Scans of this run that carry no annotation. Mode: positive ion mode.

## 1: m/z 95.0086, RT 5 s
95.0096, 100% / 76.9264, 13% / 92.9912, 11% / 76.9984, 10% / 64.9951, 4%.

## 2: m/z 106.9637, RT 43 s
88.9531, 100% / 75.0023, 39% / 70.9813, 23% / 60.9866, 22% / 77.0182, 14% / 59.0072, 11% / 78.9836, 9% / 65.9812, 8% / 56.9643, 6% / 74.9331, 5% / 89.0172, 5%.

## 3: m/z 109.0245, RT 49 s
109.0242, 100% / 79.0120, 47% / 80.9919, 38% / 90.9794, 30% / 107.0065, 19% / 99.9547, 18% / 81.0714, 12% / 58.9595, 9% / 90.9677, 8% / 84.9591, 7% / 76.9266, 6% / 88.9707, 6% / 78.0226, 5% / 60.9593, 4% / 81.0938, 2%.

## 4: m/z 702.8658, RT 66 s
226.9525, 100% / 362.9289, 26% / 90.9768, 20% / 158.9640, 14% / 430.9133, 10% / 498.9021, 6% / 294.9401, 5%.

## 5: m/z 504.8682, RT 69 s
254.8993, 100% / 322.8856, 92% / 80.9467, 68% / 260.8466, 47% / 82.9434, 26% / 350.8361, 25% / 90.9722, 19% / 444.8350, 14% / 444.8584, 10% / 262.8368, 7% / 333.6659, 5%.

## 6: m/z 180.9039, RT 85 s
180.9043, 100% / 83.0208, 5% / 70.0418, 1%.

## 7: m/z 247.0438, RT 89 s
247.0434, 100% / 120.9655, 60% / 186.9141, 18% / 229.8571, 5% / 64.0501, 4%.

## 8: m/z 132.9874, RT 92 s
132.9882, 100% / 114.9858, 4% / 86.9903, 3% / 91.0553, 2% / 114.9963, 1% / 116.1056, 1%.

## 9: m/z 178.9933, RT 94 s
118.9716, 100% / 178.9913, 34% / 104.9899, 19% / 132.9852, 19% / 62.9809, 19% / 91.0514, 7% / 142.9478, 4%.

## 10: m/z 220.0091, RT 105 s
162.0506, 100% / 220.0101, 57% / 88.9965, 14%.

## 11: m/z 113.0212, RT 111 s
92.9917, 100% / 94.9014, 92% / 113.0229, 77% / 75.0007, 48% / 76.9272, 42% / 74.9311, 9% / 94.9216, 8% / 93.0284, 7%.

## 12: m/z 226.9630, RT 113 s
136.9299, 100% / 180.9557, 16% / 118.9180, 13% / 226.9624, 9% / 189.0234, 4%.

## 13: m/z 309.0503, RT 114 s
128.9866, 100% / 173.0114, 87% / 135.0027, 61% / 219.0184, 53% / 218.9320, 9% / 201.0066, 9% / 100.9901, 7% / 210.9843, 6% / 145.0181, 5% / 164.9773, 5% / 190.9592, 5% / 155.0001, 4%.

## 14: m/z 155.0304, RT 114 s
110.9749, 100% / 128.9860, 92% / 64.9971, 54% / 100.9911, 35% / 56.9643, 33% / 55.0187, 31% / 101.0040, 19% / 116.9920, 11% / 56.0227, 11% / 80.0005, 9% / 146.9994, 5% / 86.9764, 5% / 91.0357, 4%.

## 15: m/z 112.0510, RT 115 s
112.0499, 100% / 103.0028, 7%.

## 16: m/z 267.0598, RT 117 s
267.0588, 100% / 175.0193, 82% / 135.0335, 57% / 128.9873, 48% / 248.9222, 44% / 100.9884, 32% / 176.9870, 32% / 113.0217, 28% / 134.0349, 25% / 179.8021, 25% / 104.9926, 24% / 245.8024, 24% / 150.9763, 16% / 175.0442, 11% / 129.0082, 9% / 176.9292, 9% / 248.9792, 5%.

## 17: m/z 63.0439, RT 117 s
62.9629, 100% / 63.0045, 25% / 62.9902, 24% / 62.9797, 21% / 63.0424, 12% / 63.0308, 11%.

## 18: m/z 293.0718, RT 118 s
157.0347, 100% / 175.0450, 33% / 139.0233, 21% / 203.0401, 14% / 131.0200, 11% / 94.9966, 5% / 167.0192, 5% / 185.0279, 4% / 85.0138, 4%.

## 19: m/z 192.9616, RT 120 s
135.0030, 100% / 80.9487, 37% / 99.0986, 17% / 62.9813, 13% / 134.1205, 12% / 117.1070, 12% / 56.9629, 12% / 100.9929, 11% / 70.0624, 11% / 111.1001, 10% / 123.1186, 7% / 174.1487, 7% / 116.1084, 6% / 142.9898, 5% / 121.0049, 4% / 174.9613, 4%.

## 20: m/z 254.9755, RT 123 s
164.9299, 100% / 128.9857, 17% / 142.9489, 11% / 80.9461, 7% / 201.0094, 6% / 100.9928, 6% / 135.0027, 6% / 145.0157, 5% / 157.9509, 4%.

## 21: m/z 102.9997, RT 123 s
84.9594, 100% / 102.9989, 53% / 56.9632, 4%.

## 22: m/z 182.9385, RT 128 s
182.9356, 100% / 136.9314, 45% / 164.9595, 15% / 164.9414, 10% / 128.9850, 6% / 154.9384, 6% / 150.9459, 5% / 150.9814, 4% / 171.1028, 3% / 132.8854, 3% / 175.8130, 2% / 118.9196, 2%.

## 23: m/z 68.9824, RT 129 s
68.9847, 100% / 50.1311, 5%.

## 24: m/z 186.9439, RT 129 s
186.9452, 100% / 168.9588, 68% / 155.0070, 15% / 168.9876, 12% / 154.9437, 8% / 136.9315, 3%.

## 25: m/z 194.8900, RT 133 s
194.8880, 100% / 135.0022, 16% / 162.9890, 14% / 176.8713, 9% / 97.0295, 8% / 174.9731, 8% / 80.9461, 2% / 53.9804, 2% / 78.0830, 2%.

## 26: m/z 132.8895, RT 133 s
101.0088, 100% / 114.9890, 45% / 132.8904, 33% / 88.9673, 15% / 86.9573, 14% / 100.9321, 12% / 70.9954, 11% / 123.9708, 9% / 56.9398, 7% / 101.9351, 6%.

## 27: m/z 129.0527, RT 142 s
68.9964, 100% / 109.0231, 17% / 56.9403, 16% / 129.0549, 14% / 97.0036, 10% / 84.9599, 4%.

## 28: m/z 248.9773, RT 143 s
80.9479, 100% / 85.0295, 20% / 60.0788, 12% / 124.9904, 8% / 86.0322, 7% / 200.0987, 5% / 190.0754, 4%.

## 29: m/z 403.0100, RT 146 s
234.9810, 100% / 213.0006, 59% / 234.9081, 41% / 304.9614, 31% / 136.9294, 29% / 323.0208, 18% / 328.9062, 18% / 261.9517, 15% / 210.9790, 12% / 258.9722, 10% / 254.9950, 10% / 152.0290, 9% / 277.0118, 8% / 283.8969, 8% / 330.9070, 7% / 340.9001, 6% / 305.0092, 6% / 348.8342, 6% / 359.9907, 6% / 270.9590, 5% / 169.9955, 5% / 163.9834, 5% / 300.9437, 4%.

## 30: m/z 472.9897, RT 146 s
304.9568, 100% / 280.9648, 74% / 136.9313, 67% / 154.9701, 37% / 354.9069, 30% / 238.9478, 26% / 472.9900, 25% / 392.9560, 22% / 364.9931, 19% / 170.0350, 18% / 215.0100, 18% / 304.8960, 17% / 152.9908, 17% / 436.9492, 17% / 418.9783, 15% / 332.9394, 14% / 362.9839, 13% / 326.9345, 12% / 432.8408, 12% / 444.9177, 12% / 282.9673, 11% / 418.9417, 11% / 287.9320, 10% / 261.9479, 9% / 466.9657, 8% / 316.8779, 8% / 418.8463, 8% / 407.2452, 8% / 132.9819, 8% / 118.9164, 8% / 305.0150, 5% / 296.8830, 5% / 322.9573, 5% / 280.8537, 5% / 394.9028, 5% / 368.9760, 4%.

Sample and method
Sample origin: Mus musculus
Mass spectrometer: 6545 Q-TOF LC/MS
Sample: material: bronchoalveolar lavage fluid; health: ARDS (acute respiratory distress syndrome); treatment: LPS, no vesicle treatment; extract: chloroform-methanol-water (1:3:1); latitude and longitude as deposited: 40.00 N, 83.02 W
Data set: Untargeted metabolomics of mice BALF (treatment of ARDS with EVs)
